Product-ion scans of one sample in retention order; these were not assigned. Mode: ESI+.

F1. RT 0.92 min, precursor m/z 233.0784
Medium [5 to 30%]: m/z 95.0648, 137.0594, 141.0976, 143.0710, 148.9877, 151.0710, 152.1071, 173.1165, 175.0972, 175.1185, 181.0475, 181.0860, 204.0167, 215.1378, 217.1077, 217.1395, 231.0204
Strong [over 30%]: m/z 233.0788

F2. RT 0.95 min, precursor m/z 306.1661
Medium [5 to 30%]: m/z 102.0576, 111.1146, 132.1035, 133.0253, 143.1065, 152.0207, 157.0571, 157.1284, 159.1027, 183.1215, 215.0595, 217.0740, 288.1570, 289.1215, 289.1651
Strong [over 30%]: m/z 147.0771, 175.0698, 219.1232

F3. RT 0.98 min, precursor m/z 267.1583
Medium [5 to 30%]: m/z 107.0897, 115.0795, 156.0795, 166.0870, 167.0882, 169.1231, 181.1355, 185.0798, 191.1031, 191.1247, 196.0381, 209.0399, 216.0704, 221.1144, 248.0139, 251.1164, 251.1836
Strong [over 30%]: m/z 267.1563

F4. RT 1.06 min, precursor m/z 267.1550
Medium [5 to 30%]: m/z 88.0580, 99.0447, 115.0744, 117.0868, 119.0686, 168.0641, 172.0329, 173.1046, 177.0781, 185.1199, 191.1911, 205.1377, 207.1446, 231.0830, 249.1482, 250.1776, 251.1871
Strong [over 30%]: m/z 267.1575

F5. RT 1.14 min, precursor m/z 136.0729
Medium [5 to 30%]: m/z 97.9911, 109.1022
Strong [over 30%]: m/z 136.0720

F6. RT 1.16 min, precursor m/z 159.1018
Medium [5 to 30%]: m/z 84.0423, 88.9320, 100.0747, 113.0587, 113.0932, 113.9646, 127.0742, 141.9614, 149.9845, 156.0012
Strong [over 30%]: m/z 95.0875, 97.0655, 141.0928, 159.0979

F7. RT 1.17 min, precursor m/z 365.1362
Medium [5 to 30%]: m/z 115.0830, 117.0919, 146.0538, 157.1216, 167.0673, 181.0853, 183.0986, 189.0755, 229.0983, 251.0461, 251.1567, 260.0391, 325.1062, 337.0890, 363.1876
Strong [over 30%]: m/z 188.0694, 205.0944, 365.1396

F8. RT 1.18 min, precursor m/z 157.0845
Weak [up to 5%]: m/z 97.0609, 110.1030, 140.0770
Medium [5 to 30%]: m/z 84.9581, 95.0848, 99.0406, 102.9707, 110.0751, 114.1005, 115.9990, 120.9670, 124.0298, 129.0387, 139.0755, 141.0515, 141.0933, 147.0690
Strong [over 30%]: m/z 157.0832

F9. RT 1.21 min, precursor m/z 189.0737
Medium [5 to 30%]: m/z 103.0535, 111.0453, 118.0687, 118.0840, 119.0654, 129.0891, 142.0643, 143.0732, 143.1172, 144.0821, 145.1027, 153.0907, 164.9888, 170.0608, 171.0699, 171.1073
Strong [over 30%]: m/z 146.0595, 189.0766

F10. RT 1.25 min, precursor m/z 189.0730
Weak [up to 5%]: m/z 135.0793
Medium [5 to 30%]: m/z 118.0655, 119.0633, 143.0738, 144.0820, 147.0643, 170.0596, 173.0791, 189.0749
Strong [over 30%]: m/z 146.0598

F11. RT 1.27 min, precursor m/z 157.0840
Medium [5 to 30%]: m/z 102.0905, 111.0789, 138.9701, 139.0757, 139.1119, 141.0893
Strong [over 30%]: m/z 97.0641, 157.0828

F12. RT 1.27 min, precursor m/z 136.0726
Medium [5 to 30%]: m/z 90.0337, 90.0604, 95.0856, 97.9933, 100.9378, 107.0769, 117.9637, 119.0673
Strong [over 30%]: m/z 136.0709

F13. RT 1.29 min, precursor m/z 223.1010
Medium [5 to 30%]: m/z 105.0692, 110.9760, 120.0559, 139.1463, 151.0723, 152.0396, 155.1119, 159.9709, 163.0005, 167.0921, 169.1115, 177.1004, 179.0836, 204.0234, 207.9826
Strong [over 30%]: m/z 120.0807, 166.0863, 223.1026

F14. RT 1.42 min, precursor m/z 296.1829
Weak [up to 5%]: m/z 100.1116, 114.0924, 117.0924, 156.0725, 181.0873, 183.0611, 183.1510, 251.1672, 281.2044
Medium [5 to 30%]: m/z 125.0601, 136.0748, 154.0808, 167.1047, 184.1061, 221.1254, 279.1753
Strong [over 30%]: m/z 183.1000

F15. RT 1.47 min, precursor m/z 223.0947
Medium [5 to 30%]: m/z 86.0975, 113.0951, 131.0676, 159.0985, 166.0820, 178.1182, 179.1266, 193.0121, 194.0388, 205.0741, 205.0997, 207.1388
Strong [over 30%]: m/z 223.0956

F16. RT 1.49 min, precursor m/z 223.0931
Weak [up to 5%]: m/z 135.1145, 166.0930, 204.1362
Medium [5 to 30%]: m/z 93.0139, 109.1112, 120.0809, 149.0564, 162.0830, 163.0379, 183.0930, 204.9299, 205.0440, 205.0931, 207.1351, 207.1741, 211.0516, 216.1190
Strong [over 30%]: m/z 223.0936

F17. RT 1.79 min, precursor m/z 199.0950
Medium [5 to 30%]: m/z 97.0638, 98.9400, 107.0830, 121.1027, 123.0405, 127.1132, 137.8939, 139.0716, 140.0478, 141.0805, 145.1065, 153.0560, 157.0888, 181.0828, 181.1205, 183.0341, 183.1030
Strong [over 30%]: m/z 199.0927

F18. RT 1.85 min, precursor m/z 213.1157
Medium [5 to 30%]: m/z 93.0682, 127.0795, 152.1167, 155.1051
Strong [over 30%]: m/z 83.0478, 109.0794, 121.1014, 150.1037, 151.0422, 151.0710, 153.0881, 154.0919, 170.0847, 170.1153, 177.0920, 195.1006, 195.1678, 196.1096

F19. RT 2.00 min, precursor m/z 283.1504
Weak [up to 5%]: m/z 97.0782, 99.0563, 100.0483, 117.0456, 153.1359, 161.0936, 172.1029, 177.1598, 223.1060, 225.1128, 241.1024, 251.0955, 265.1533
Medium [5 to 30%]: m/z 111.0799, 133.0839, 221.0633, 267.1362
Strong [over 30%]: m/z 283.1513

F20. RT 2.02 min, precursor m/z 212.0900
Medium [5 to 30%]: m/z 95.0479, 95.0846, 99.0429, 105.0506, 123.1114, 127.0461, 134.1570, 153.0950, 167.1050, 175.1406, 176.0759, 177.0866, 177.1650, 187.0586, 195.1161
Strong [over 30%]: m/z 149.0576, 194.1295, 212.0878

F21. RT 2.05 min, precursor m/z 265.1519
Medium [5 to 30%]: m/z 109.0647, 119.0879, 136.0757, 139.0737, 166.0868, 173.0901, 181.0859, 195.0972, 205.0826, 230.1519, 231.1336, 231.1541, 248.1396, 249.1485, 251.1892, 253.0624
Strong [over 30%]: m/z 120.0782, 265.1522

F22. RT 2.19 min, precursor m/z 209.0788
Medium [5 to 30%]: m/z 86.0952, 105.0404, 108.0192, 121.0987, 129.1009, 149.0594, 151.1146, 163.1120, 165.1267, 173.0666, 175.0927, 175.1278, 179.0657, 191.0661, 191.1065, 192.0249, 193.1434
Strong [over 30%]: m/z 209.0778

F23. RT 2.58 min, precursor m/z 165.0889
Medium [5 to 30%]: m/z 95.0468, 107.0823, 109.0271, 119.0886, 121.0994, 122.1024, 123.0905, 123.1165, 131.0687, 147.0867, 149.0774
Strong [over 30%]: m/z 165.0868

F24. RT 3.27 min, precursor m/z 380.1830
Medium [5 to 30%]: m/z 123.0792, 133.0828, 165.0497, 165.0892, 177.1163, 181.0478, 191.0615, 195.0674, 199.1464, 236.1201, 249.1393, 259.1374, 323.1497, 325.2164, 345.1631, 362.2274, 363.1784
Strong [over 30%]: m/z 248.1397

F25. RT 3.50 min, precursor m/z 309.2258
Medium [5 to 30%]: m/z 99.0385, 118.0933, 121.1035, 127.0756, 155.1087, 189.1301, 233.1746, 245.1863, 291.1600, 291.1917, 293.1757, 307.1569
Strong [over 30%]: m/z 117.0900, 175.1343, 275.1957, 291.1322, 293.2137, 309.2270

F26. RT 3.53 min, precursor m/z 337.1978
Medium [5 to 30%]: m/z 101.0623, 113.0576, 131.0708, 141.0881, 155.1006, 197.0808, 203.1158, 223.0934, 249.1274, 251.1295, 293.2085, 301.1388, 301.1765, 319.1998, 321.1883, 326.1009
Strong [over 30%]: m/z 335.1816, 337.1964

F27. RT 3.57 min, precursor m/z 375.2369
Weak [up to 5%]: m/z 155.1026, 196.0766, 211.0854, 297.1525, 315.1697, 321.1680, 326.2018, 341.1559, 341.2312, 359.1679
Medium [5 to 30%]: m/z 195.0963, 217.1434, 279.1972, 323.1950, 323.2249, 339.1800, 373.2130
Strong [over 30%]: m/z 375.2327

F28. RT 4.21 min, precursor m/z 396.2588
Medium [5 to 30%]: m/z 99.0466, 123.0823, 135.1150, 205.1076, 209.1526, 217.1458, 223.1200, 231.1729, 361.2406, 394.1911
Strong [over 30%]: m/z 99.0825, 157.1223, 211.1313, 359.2422, 361.2741, 377.2363, 379.2278, 379.2767

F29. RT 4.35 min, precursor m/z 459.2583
Weak [up to 5%]: m/z 159.0761, 173.0960, 227.1309, 245.1392, 301.1664, 407.2413, 423.2662, 439.2877, 441.2580, 443.2603, 457.2519
Medium [5 to 30%]: m/z 388.2414, 389.2505
Strong [over 30%]: m/z 387.2360, 459.2558

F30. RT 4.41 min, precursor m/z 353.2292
Medium [5 to 30%]: m/z 115.1134, 121.1025, 141.0626, 153.0926, 159.1181, 173.1516, 200.1983, 203.1404, 233.1153, 239.0624, 317.2194, 323.1026, 333.2101, 334.2183, 337.2237, 351.1718
Strong [over 30%]: m/z 351.2139, 353.2288

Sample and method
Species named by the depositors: Homo sapiens
Acquired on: maXis
Preparation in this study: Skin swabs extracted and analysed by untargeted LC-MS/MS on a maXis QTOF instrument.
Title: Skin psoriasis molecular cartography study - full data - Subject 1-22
